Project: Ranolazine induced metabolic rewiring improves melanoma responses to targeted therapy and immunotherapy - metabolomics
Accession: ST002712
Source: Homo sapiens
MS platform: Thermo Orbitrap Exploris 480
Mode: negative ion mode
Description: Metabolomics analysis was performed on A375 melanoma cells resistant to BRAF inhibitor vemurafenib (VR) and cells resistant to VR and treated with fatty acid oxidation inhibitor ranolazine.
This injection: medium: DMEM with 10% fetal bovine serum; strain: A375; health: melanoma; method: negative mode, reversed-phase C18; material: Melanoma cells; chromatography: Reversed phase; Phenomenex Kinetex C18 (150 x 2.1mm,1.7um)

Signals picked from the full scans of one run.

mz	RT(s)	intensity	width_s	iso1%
305.124	110	2.4e5	3	-
343.176	110	2.1e5	5	-
161.046	110	1.7e5	19	-
225.113	110	1.7e5	9	-
377.182	110	1.5e5	4	-
307.095	110	1.3e5	2	-
158.127	110	1.2e5	44	-
119.035	110	1.1e5	12	-
169.051	110	8.4e4	6	-
406.172	110	7.4e4	2	-
275.054	111	7.9e5	7	-
300.102	111	5.5e5	6	-
362.970	111	3.8e5	2	-
319.140	111	3.4e5	4	14
318.980	111	3.1e5	2	-
249.153	111	1.3e5	2	-
103.015	111	8.9e4	16	-
377.076	111	7.7e4	3	-
209.082	111	6.2e4	8	-
137.061	111	5.9e4	5	-
413.193	111	5.7e4	2	-
129.019	111	5.3e4	10	-
271.119	111	7.2e5	3	18
501.665	111	6.5e5	2	42
257.103	111	6.2e5	4	17
241.108	111	4.8e5	3	-
391.197	111	1.4e5	5	-
223.101	111	1.0e5	4	-
443.040	111	7.0e4	5	-
538.673	111	6.2e4	2	-
327.109	111	6.0e4	4	-
423.179	111	6.0e4	2	-
313.148	111	5.6e4	1	-
121.030	111	6.1e5	7	-
514.673	111	5.7e5	2	53
315.181	111	4.3e5	2	15
387.203	111	3.5e5	3	22
277.051	111	3.0e5	7	-
305.161	111	2.9e5	4	-
303.109	111	2.2e5	4	-
255.160	111	1.2e5	3	-
199.170	111	1.1e5	10	-
288.953	111	9.8e4	6	-
490.900	111	7.4e4	4	-
389.068	111	7.2e4	4	-
381.102	111	6.4e4	5	-
367.086	111	5.7e4	4	-
293.080	111	5.5e4	2	-
259.155	111	3.7e5	3	15
248.961	111	2.2e5	8	-
275.114	111	1.6e5	6	-
195.103	111	1.5e5	4	-
291.145	111	1.4e5	4	-
281.088	111	1.3e5	5	-
281.139	111	1.0e5	3	-
504.915	111	6.3e4	5	-
333.156	112	3.7e5	3	17
155.071	112	2.1e5	9	-
321.081	112	2.0e5	5	-
447.134	112	2.0e5	2	-
363.166	112	1.3e5	7	-
319.176	112	1.1e5	5	-
450.198	112	1.0e5	3	-
276.992	112	9.6e4	5	-
389.218	112	9.3e4	6	-
389.145	112	9.2e4	5	-
302.969	112	8.2e4	5	-
445.138	112	7.6e4	7	-
375.053	112	7.5e4	5	-
334.115	112	5.9e4	3	-
300.098	112	6.0e5	6	24
267.073	112	3.1e5	6	-
343.140	112	2.8e5	6	22
227.399	112	2.7e5	9	-
307.065	112	2.4e5	5	-
194.989	112	1.6e5	7	-
180.973	112	1.6e5	7	-
344.979	112	1.2e5	5	-
445.245	112	1.2e5	2	-
122.033	112	7.2e4	3	-
435.019	112	7.1e4	4	-
142.975	112	7.0e4	4	-
156.991	112	6.8e4	10	-
97.066	112	6.5e4	5	-
153.056	112	6.4e4	6	-
457.056	112	6.1e4	4	-
370.956	112	5.7e4	7	-
301.096	112	5.2e5	5	-
431.229	112	4.8e5	2	25
330.964	112	1.8e5	8	-
403.161	112	1.2e5	4	-
327.164	112	1.1e5	4	-
293.015	112	1.0e5	7	-
466.938	112	8.8e4	7	-
205.107	112	8.6e4	9	-
168.003	112	8.4e4	10	-
339.164	112	7.7e4	3	-
421.208	112	6.7e4	4	-
291.008	112	6.0e4	4	-
447.187	112	5.9e4	5	-
412.967	113	7.5e5	2	9
317.161	113	5.6e5	4	21
368.977	113	3.8e5	2	-
129.976	113	2.5e5	10	-
357.156	113	2.1e5	10	-
295.119	113	2.1e5	4	18
99.045	113	1.8e5	9	-
297.065	113	1.4e5	6	-
307.140	113	1.3e5	3	-
321.156	113	1.3e5	3	-
398.951	113	1.1e5	8	-
363.202	113	9.4e4	5	-
349.187	113	6.9e4	2	-
139.076	113	6.9e4	7	-
356.940	113	6.6e4	5	-
179.056	113	6.1e4	4	-
162.020	113	6.0e4	3	-
97.030	113	5.5e4	10	-
343.071	113	5.4e4	3	-
262.976	113	2.3e5	8	-
387.166	113	1.9e5	6	-
641.091	113	1.1e5	17	-
515.678	113	1.1e5	3	-
365.182	113	9.6e4	4	-
111.045	113	9.2e4	9	-
374.190	113	7.9e4	10	-
354.925	113	6.5e4	8	-
407.192	113	6.5e4	4	-
243.160	113	3.0e5	3	-
276.054	113	8.9e4	6	-
215.093	113	6.5e5	3	10
303.181	113	1.9e5	4	-
375.202	113	1.5e5	11	-
304.213	113	1.0e5	2	-
475.219	113	7.8e4	9	-
355.195	113	7.4e4	4	-
213.077	113	5.7e4	5	-
435.224	113	5.7e4	5	-
288.083	113	5.4e4	5	-
106.041	114	5.8e5	1	-
313.129	114	4.1e5	4	19
129.092	114	3.3e5	9	-
227.401	114	2.0e5	4	-
146.025	114	1.7e5	5	-
316.948	114	1.5e5	9	-
295.137	114	7.9e4	2	-
341.124	114	6.5e4	5	-
422.912	114	5.8e4	6	-
343.158	114	5.6e4	1	-
151.040	114	4.5e5	2	-
222.121	114	4.0e5	12	-
299.113	114	4.0e5	3	15
359.066	114	3.8e5	7	13
253.108	114	2.6e5	3	-
327.145	114	2.1e5	5	-
73.030	114	1.6e5	60	-
431.192	114	1.5e5	5	-
462.963	114	1.3e5	1	-
225.077	114	1.2e5	6	-
290.197	114	1.0e5	2	-
339.145	114	1.0e5	7	-
369.155	114	8.3e4	8	-
195.066	114	7.3e4	3	-
151.076	114	6.9e4	6	-
427.198	114	6.2e4	2	-
415.161	114	5.4e4	5	-
315.145	114	6.9e5	4	17
345.050	114	3.8e5	9	17
161.100	114	2.9e5	9	-
211.046	114	1.5e5	2	-
135.045	114	1.4e5	6	-
253.093	114	1.3e5	8	-
283.137	114	1.1e5	1	-
341.179	114	1.0e5	2	-
149.010	114	8.6e4	1	-
235.098	114	8.5e4	2	-
405.177	114	8.5e4	12	-
167.038	114	8.2e4	1	-
99.009	114	8.0e4	8	-
385.150	114	7.7e4	12	-
434.203	114	6.9e4	2	-
353.179	114	6.5e4	2	-
489.234	114	6.3e4	4	-
349.142	114	6.1e4	3	-
301.129	114	7.3e5	3	14
283.119	114	6.3e5	4	17
225.062	114	2.6e5	2	-
361.150	114	2.4e5	6	22
213.056	114	1.4e5	2	-
166.040	114	9.7e4	2	-
238.098	114	8.0e4	10	-
193.087	114	6.5e4	8	-
357.174	114	6.3e4	2	-
387.221	114	5.6e4	4	-
534.984	115	4.7e5	1	-
373.187	115	3.2e5	9	-
506.990	115	2.7e5	1	-
171.139	115	1.9e5	24	-
371.208	115	1.7e5	4	-
442.993	115	1.4e5	1	-
433.244	115	7.2e4	7	-
172.958	115	6.3e4	3	-
83.050	115	5.7e4	4	-
373.150	115	2.2e5	4	-
347.171	115	2.0e5	11	20
208.105	115	1.0e5	10	-
329.233	115	7.6e4	3	-
379.197	115	6.5e4	4	-
169.123	115	6.1e4	4	-
209.118	115	6.0e4	7	-
281.103	115	5.8e4	6	-
310.164	115	2.2e5	1	-
619.289	115	2.1e5	1	-
361.187	115	1.4e5	9	-
573.292	115	8.3e4	2	-
144.045	116	2.7e5	3	-
359.135	116	1.2e5	4	-
309.153	116	1.1e5	2	-
345.192	116	1.0e5	6	-
225.150	116	8.8e4	2	-
499.291	116	5.6e4	1	-
333.135	116	4.7e5	1	-
365.140	116	2.4e5	1	-
187.134	116	1.9e5	2	-
429.213	116	1.3e5	7	-
337.164	116	1.1e5	1	-
401.123	116	9.7e4	1	-
313.114	116	9.1e4	9	-
307.159	116	8.4e4	1	-
384.935	116	6.9e4	6	-
392.977	116	6.8e4	2	-
267.160	116	6.3e4	5	-
97.066	116	5.8e4	2	-
251.113	116	5.5e4	4	-
177.092	116	5.4e4	6	-
359.171	116	4.6e5	8	-
357.192	116	3.0e5	4	22
201.150	116	2.3e5	2	-
182.989	116	2.1e5	8	-
277.184	116	1.9e5	2	-
350.126	116	1.8e5	1	-
445.208	116	1.3e5	5	-
359.207	116	7.5e4	7	-
347.151	116	7.1e4	2	-
240.096	116	6.0e4	1	-
385.223	116	5.7e4	3	-
237.098	116	7.3e5	9	9
283.104	116	6.0e5	10	11
403.197	116	3.5e5	4	23
241.145	116	3.5e5	6	16
417.213	116	2.8e5	5	27
321.174	116	2.1e5	2	-
479.302	116	1.1e5	2	-
461.239	116	8.5e4	5	-
413.182	116	8.1e4	8	-
420.188	116	7.7e4	2	-
126.965	116	6.8e4	61	-
487.255	116	5.8e4	2	-
146.966	117	6.7e5	9	-
317.197	117	2.0e5	2	-
555.273	117	1.4e5	2	-
366.222	117	1.2e5	5	-
275.114	117	1.1e5	3	-
447.224	117	9.7e4	13	-
275.169	117	7.9e4	2	-
621.305	117	7.0e4	2	-
343.071	117	6.1e4	4	-
342.200	117	5.9e4	5	-
273.171	117	5.5e4	6	-
323.169	117	1.6e5	2	-
571.289	117	1.5e5	2	-
360.174	117	8.5e4	8	-
209.103	117	7.8e4	9	-
138.020	117	2.6e5	3	-
587.307	117	2.5e5	1	-
305.033	117	1.7e5	6	-
447.143	117	1.7e5	2	-
419.229	117	8.7e4	7	-
515.131	117	8.3e4	2	-
263.129	117	7.2e4	1	-
279.164	117	6.4e5	2	-
379.156	117	6.4e5	2	25
522.284	117	2.6e5	2	34
491.192	117	2.3e5	2	-
477.177	117	2.2e5	2	23
325.166	117	9.9e4	4	-
297.207	117	6.0e4	2	-
451.087	117	5.9e4	1	-
183.013	117	5.9e4	3	-
149.061	117	5.7e4	4	-
597.305	118	3.8e5	2	30
160.936	118	3.6e5	6	-
396.146	118	1.9e5	2	-
333.192	118	1.3e5	3	-
434.237	118	1.0e5	1	-
279.124	118	9.3e4	3	-
404.310	118	8.9e4	5	-
425.276	118	6.4e4	2	-
473.203	118	5.8e4	5	-
113.989	118	5.4e4	2	-
243.160	118	7.5e5	2	15
291.200	118	2.1e5	2	-
331.176	118	1.9e5	6	-
371.171	118	1.8e5	10	-
401.218	118	1.7e5	4	-
410.237	118	1.4e5	1	-
386.237	118	1.2e5	2	-
369.127	118	1.2e5	2	-
399.202	118	1.1e5	4	-
405.213	118	9.3e4	11	-
399.166	118	8.1e4	9	-
357.228	118	7.7e4	2	-
377.161	118	5.9e4	1	-
253.145	118	4.3e5	2	-
150.002	118	2.1e5	3	-
415.197	118	2.0e5	4	-
305.216	118	1.6e5	2	-
287.186	118	1.6e5	3	-
227.202	118	1.0e5	14	-
459.260	118	1.0e5	3	-
209.155	118	8.4e4	1	-
431.338	118	7.3e4	2	-
346.159	118	7.3e4	2	-
457.208	118	7.0e4	5	-
427.197	118	5.4e4	3	-
106.041	118	3.2e5	2	-
401.182	118	2.8e5	2	-
271.155	118	2.3e5	2	-
355.176	118	1.5e5	7	-
159.939	118	1.1e5	4	-
273.075	118	1.0e5	2	-
366.268	118	7.4e4	3	-
375.309	118	5.8e4	2	-
419.192	119	2.8e5	2	27
481.247	119	8.7e4	3	-
483.273	119	8.4e4	1	-
471.224	119	8.4e4	3	-
270.207	119	8.3e4	3	-
475.175	119	8.0e4	1	-
376.169	119	7.1e4	2	-
405.249	119	6.4e4	4	-
256.192	119	6.2e4	2	-
397.227	119	8.1e5	2	18
393.172	119	6.8e5	2	22
421.227	119	4.0e5	2	-
389.182	119	3.1e5	3	20
410.162	119	1.8e5	2	-
433.208	119	1.7e5	2	-
461.159	119	1.6e5	2	-
383.143	119	1.5e5	2	-
362.237	119	1.4e5	1	-
375.276	119	1.3e5	11	-
337.184	119	1.3e5	2	-
369.192	119	7.9e4	7	-
425.110	119	7.6e4	1	-
525.201	119	7.5e4	2	-
391.234	119	6.2e4	6	-
355.213	119	6.1e4	3	-
601.323	119	5.2e5	2	30
365.265	119	2.6e5	4	-
169.087	119	2.0e5	5	-
255.160	119	1.9e5	2	-
419.135	119	1.7e5	2	-
329.233	119	1.7e5	2	-
418.326	119	1.6e5	2	-
641.369	119	1.0e5	3	-
134.895	119	9.3e4	2	-
329.288	119	8.9e4	5	-
378.294	119	8.4e4	3	-
369.220	119	7.9e4	2	-
473.239	119	7.9e4	9	-
467.207	119	7.2e4	2	-
390.295	119	7.1e4	11	-
323.150	119	6.6e4	2	-
445.354	119	6.3e4	3	-
323.190	120	2.3e5	1	-
482.254	120	2.2e5	3	52
377.299	120	1.8e5	4	-
520.394	120	1.5e5	1	-
343.213	120	1.4e5	4	-
343.171	120	1.0e5	2	-
450.257	120	9.9e4	2	-
329.197	120	3.9e5	2	-
419.283	120	1.2e5	9	-
215.165	120	6.5e5	2	-
683.326	120	5.4e5	2	-
299.186	120	5.1e5	2	-
271.192	120	2.8e5	2	-
389.237	120	2.3e5	2	-
407.187	120	5.3e5	2	-
251.093	120	4.9e5	2	-
104.540	120	3.8e5	1	-
433.151	120	3.5e5	2	-
104.288	120	3.0e5	2	-
444.142	120	2.9e5	2	-
751.252	120	2.7e5	2	-
461.203	120	2.0e5	1	-
571.292	121	6.8e5	2	44
535.234	121	4.1e5	2	-
309.171	121	3.7e5	1	-
